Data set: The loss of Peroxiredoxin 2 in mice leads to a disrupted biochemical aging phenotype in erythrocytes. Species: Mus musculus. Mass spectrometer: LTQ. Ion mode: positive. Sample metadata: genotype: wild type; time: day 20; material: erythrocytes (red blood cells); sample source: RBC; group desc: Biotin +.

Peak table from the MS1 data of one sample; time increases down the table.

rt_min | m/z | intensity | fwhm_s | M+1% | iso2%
5.82 | 362.2 | 3.1e4 | 5 | - | -
5.82 | 745.4 | 2.4e4 | 5 | - | -
5.82 | 538.2 | 2.1e4 | 6 | - | -
5.82 | 856.5 | 1.8e4 | 4 | - | -
5.82 | 532.1 | 1.6e4 | 4 | - | -
5.82 | 332.2 | 1.6e4 | 12 | - | -
5.82 | 680.4 | 1.4e4 | 4 | - | -
5.82 | 539.2 | 1.3e4 | 4 | - | -
5.82 | 134.2 | 8.4e3 | 5 | - | -
5.82 | 249.3 | 7.3e3 | 4 | - | -
5.82 | 843.3 | 6.6e3 | 2 | - | -
5.82 | 838.5 | 2.8e4 | 8 | - | -
5.82 | 103.2 | 2.3e4 | 7 | - | -
5.82 | 164.2 | 2.3e4 | 8 | - | -
5.82 | 240.2 | 1.7e4 | 4 | - | -
5.82 | 686.5 | 1.5e4 | 2 | - | -
5.82 | 821.5 | 1.2e4 | 4 | - | -
5.82 | 613.3 | 1.2e4 | 2 | - | -
5.82 | 262.2 | 1.2e4 | 4 | - | -
5.82 | 612.2 | 1.1e4 | 4 | - | -
5.82 | 730.6 | 1.0e4 | 5 | - | -
5.82 | 291.3 | 9.6e3 | 5 | - | -
5.82 | 860.7 | 9.4e3 | 3 | - | -
5.82 | 214.2 | 8.9e3 | 7 | - | -
5.82 | 462.3 | 7.6e3 | 2 | - | -
5.82 | 113.1 | 6.7e3 | 6 | - | -
5.83 | 454.0 | 5.3e4 | 4 | - | -
5.83 | 853.3 | 2.4e4 | 2 | 82 | -
5.83 | 376.3 | 1.9e4 | 4 | - | -
5.83 | 136.2 | 1.9e4 | 7 | - | -
5.83 | 898.4 | 1.8e4 | 5 | 81 | -
5.83 | 829.6 | 1.8e4 | 4 | - | -
5.83 | 900.4 | 1.4e4 | 4 | - | -
5.83 | 604.6 | 1.4e4 | 4 | - | -
5.83 | 749.4 | 1.4e4 | 2 | - | -
5.83 | 901.1 | 1.4e4 | 4 | - | -
5.83 | 230.2 | 1.3e4 | 2 | - | -
5.83 | 264.1 | 9.7e3 | 7 | - | -
5.83 | 137.2 | 8.4e3 | 12 | - | -
5.83 | 688.6 | 7.5e3 | 7 | - | -
5.83 | 265.2 | 6.4e3 | 11 | - | -
5.84 | 744.4 | 3.5e4 | 7 | - | -
5.84 | 799.4 | 3.1e4 | 2 | - | -
5.84 | 168.1 | 2.7e4 | 10 | - | -
5.84 | 375.4 | 2.7e4 | 6 | - | -
5.84 | 160.4 | 2.4e4 | 4 | - | -
5.84 | 206.2 | 1.8e4 | 12 | - | -
5.84 | 390.5 | 1.7e4 | 4 | - | -
5.84 | 870.1 | 1.6e4 | 2 | - | -
5.84 | 689.7 | 1.5e4 | 2 | - | -
5.84 | 238.6 | 1.4e4 | 3 | - | -
5.84 | 389.6 | 1.4e4 | 4 | - | -
5.84 | 215.2 | 1.3e4 | 10 | - | -
5.84 | 866.5 | 1.3e4 | 8 | - | -
5.84 | 502.4 | 1.2e4 | 4 | - | -
5.84 | 567.1 | 1.1e4 | 6 | 45 | -
5.84 | 153.1 | 1.1e4 | 5 | - | -
5.84 | 873.5 | 1.1e4 | 6 | - | -
5.84 | 529.8 | 7.0e3 | 8 | - | -
5.84 | 166.1 | 3.7e4 | 16 | - | -
5.84 | 182.2 | 2.9e4 | 6 | - | -
5.84 | 409.2 | 2.7e4 | 3 | - | -
5.84 | 477.9 | 2.6e4 | 7 | 43 | 20
5.84 | 208.2 | 2.3e4 | 8 | - | -
5.84 | 172.3 | 2.2e4 | 13 | - | -
5.84 | 610.1 | 2.0e4 | 3 | 40 | -
5.84 | 123.1 | 1.9e4 | 10 | - | -
5.84 | 312.2 | 1.6e4 | 3 | - | -
5.84 | 670.3 | 1.5e4 | 3 | - | -
5.84 | 188.1 | 1.5e4 | 6 | - | -
5.84 | 179.2 | 1.5e4 | 6 | - | -
5.84 | 600.2 | 1.4e4 | 2 | - | -
5.84 | 104.2 | 1.3e4 | 11 | - | -
5.84 | 776.5 | 1.3e4 | 7 | - | -
5.84 | 306.3 | 1.2e4 | 5 | - | -
5.84 | 847.6 | 1.1e4 | 4 | - | -
5.84 | 296.3 | 1.1e4 | 3 | - | -
5.84 | 287.3 | 1.0e4 | 5 | - | -
5.84 | 127.2 | 9.9e3 | 6 | - | -
5.84 | 896.3 | 9.9e3 | 3 | - | -
5.84 | 226.2 | 9.0e3 | 6 | - | -
5.84 | 458.5 | 8.9e3 | 4 | - | -
5.84 | 139.2 | 8.3e3 | 4 | - | -
5.84 | 289.2 | 8.0e3 | 11 | - | -
5.84 | 146.4 | 7.6e3 | 4 | - | -
5.84 | 277.2 | 7.0e3 | 7 | - | -
5.85 | 897.6 | 4.4e4 | 4 | 49 | -
5.85 | 623.4 | 2.3e4 | 3 | 49 | -
5.85 | 357.2 | 2.1e4 | 4 | - | -
5.85 | 435.0 | 1.7e4 | 7 | - | -
5.85 | 882.5 | 1.7e4 | 6 | 57 | -
5.85 | 337.2 | 1.5e4 | 6 | - | -
5.85 | 314.2 | 1.3e4 | 8 | - | -
5.85 | 459.4 | 1.2e4 | 4 | - | -
5.85 | 903.7 | 1.1e4 | 4 | - | -
5.85 | 494.2 | 8.6e3 | 4 | - | -
5.85 | 334.2 | 8.1e3 | 4 | - | -
5.85 | 261.2 | 7.3e3 | 5 | - | -
5.85 | 154.2 | 6.1e3 | 8 | - | -
5.86 | 284.4 | 5.7e4 | 2 | - | -
